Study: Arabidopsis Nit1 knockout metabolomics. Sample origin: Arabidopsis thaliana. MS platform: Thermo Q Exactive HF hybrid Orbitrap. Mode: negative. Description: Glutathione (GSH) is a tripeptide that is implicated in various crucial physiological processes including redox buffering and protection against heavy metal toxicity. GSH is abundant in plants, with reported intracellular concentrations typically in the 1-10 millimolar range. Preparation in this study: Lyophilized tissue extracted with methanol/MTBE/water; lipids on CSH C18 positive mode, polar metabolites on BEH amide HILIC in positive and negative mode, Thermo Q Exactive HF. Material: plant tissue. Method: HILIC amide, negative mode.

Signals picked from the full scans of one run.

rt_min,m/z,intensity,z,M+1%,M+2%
0.02,336.8590,1.3e6,-,-,-
0.02,240.9108,4.1e5,-,-,-
0.02,126.8799,2.9e5,-,-,-
0.03,170.8700,3.8e5,-,-,-
0.14,164.8353,7.1e5,-,-,-
0.15,89.0232,2.4e5,-,-,-
0.17,146.9650,7.3e5,-,-,-
0.18,160.8412,2.3e6,-,-,-
0.18,116.9274,2.5e5,-,-,-
0.20,132.8668,6.6e5,-,-,-
0.20,89.0232,2.4e5,-,-,-
0.23,132.8668,6.3e5,-,-,-
0.24,116.9274,2.5e5,-,-,-
0.24,146.9650,9.5e5,-,-,-
0.24,89.0232,2.3e5,-,-,-
0.26,119.9460,4.2e5,-,-,-
0.31,89.0232,2.4e5,-,-,-
0.33,146.9650,1.1e6,-,-,-
0.33,132.8668,6.2e5,-,-,-
0.33,119.9459,5.8e5,-,-,-
0.33,92.9268,3.0e5,-,-,-
0.33,133.0132,2.3e5,-,-,-
0.37,132.8668,6.2e5,-,-,-
0.39,119.9459,6.3e5,-,-,-
0.39,89.0232,2.5e5,-,-,-
0.40,133.0132,2.3e5,-,-,-
0.43,92.9268,3.2e5,-,-,-
0.43,133.0132,2.3e5,-,-,-
0.47,115.9196,4.9e5,1,3,-
0.47,119.9460,5.2e5,-,-,-
0.47,133.0132,2.3e5,-,-,-
0.57,160.8412,1.1e6,-,-,-
0.57,132.8668,4.3e5,-,-,-
0.58,89.0232,2.3e5,-,-,-
0.58,91.0025,1.8e6,-,-,-
0.58,119.9460,5.1e5,-,-,-
0.61,255.8223,1.1e6,-,-,-
0.61,257.8193,1.1e6,-,-,-
0.61,160.8412,1.0e6,-,-,-
0.61,259.8163,4.0e5,-,-,-
0.61,133.0132,2.4e5,-,-,-
0.62,146.9650,1.1e6,-,-,-
0.63,89.0232,2.5e5,-,-,-
0.64,133.0132,2.3e5,-,-,-
0.65,100.9324,2.4e6,-,-,-
0.65,146.9650,1.0e6,-,-,-
0.65,116.9274,9.7e5,-,-,-
0.65,162.9391,2.4e5,-,-,-
0.66,146.9377,4.4e5,-,-,-
0.68,160.8412,9.6e5,-,-,-
0.70,132.8668,4.3e5,-,-,-
0.70,169.8332,2.3e5,-,-,-
0.71,115.9196,7.6e5,-,-,-
0.72,100.9324,2.4e6,-,-,-
0.72,146.9650,1.1e6,-,-,-
0.72,101.9326,3.0e5,-,-,-
0.72,144.9225,8.0e5,1,2,-
0.72,132.8668,4.3e5,-,-,-
0.73,165.0197,5.8e5,-,-,-
0.73,237.0166,3.4e5,-,-,-
0.74,140.0244,2.4e5,-,-,-
0.74,144.9637,2.3e5,-,-,-
0.75,141.0197,1.7e6,1,8,-
0.75,239.0323,3.2e5,1,10,-
0.75,118.0036,1.3e6,1,5,-
0.75,116.9274,8.6e5,-,-,-
0.76,109.9985,1.1e6,-,-,-
0.76,116.0243,4.9e5,1,7,-
0.76,222.0419,2.6e5,1,17,-
0.76,133.0132,2.3e5,-,-,-
0.78,144.0193,3.6e5,-,-,-
0.78,108.9854,2.8e5,-,-,-
0.79,117.0196,3.6e5,-,-,-
0.79,121.0032,3.3e5,-,-,-
0.79,100.9628,3.1e5,-,-,-
0.79,157.8620,2.4e5,-,-,-
0.80,198.9049,3.2e6,-,-,-
0.80,215.9316,2.6e6,-,-,-
0.80,197.8074,2.5e6,1,3,47
0.80,195.8103,2.0e6,1,2,-
0.80,200.9019,2.0e6,-,-,-
0.80,217.9287,1.7e6,-,-,-
0.80,271.9948,6.6e5,-,-,-
0.80,273.9919,4.5e5,-,-,-
0.80,198.8738,4.2e5,-,-,-
0.80,153.8676,4.1e5,-,-,-
0.80,102.9491,3.8e5,-,-,-
0.80,202.8990,3.7e5,-,-,-
0.80,100.9261,3.6e5,-,-,-
0.80,479.9263,3.2e5,-,-,-
0.80,201.8016,3.0e5,-,-,-
0.80,82.9528,2.9e5,-,-,-
0.80,451.8950,2.9e5,-,-,-
0.80,155.8647,2.6e5,-,-,-
0.80,219.9257,2.5e5,-,-,-
0.80,477.9294,2.3e5,-,-,-
0.80,352.7814,2.2e5,-,-,-
0.80,354.7783,2.2e5,-,-,-
0.80,222.8841,1.6e6,-,-,-
0.80,247.9574,5.3e5,-,-,-
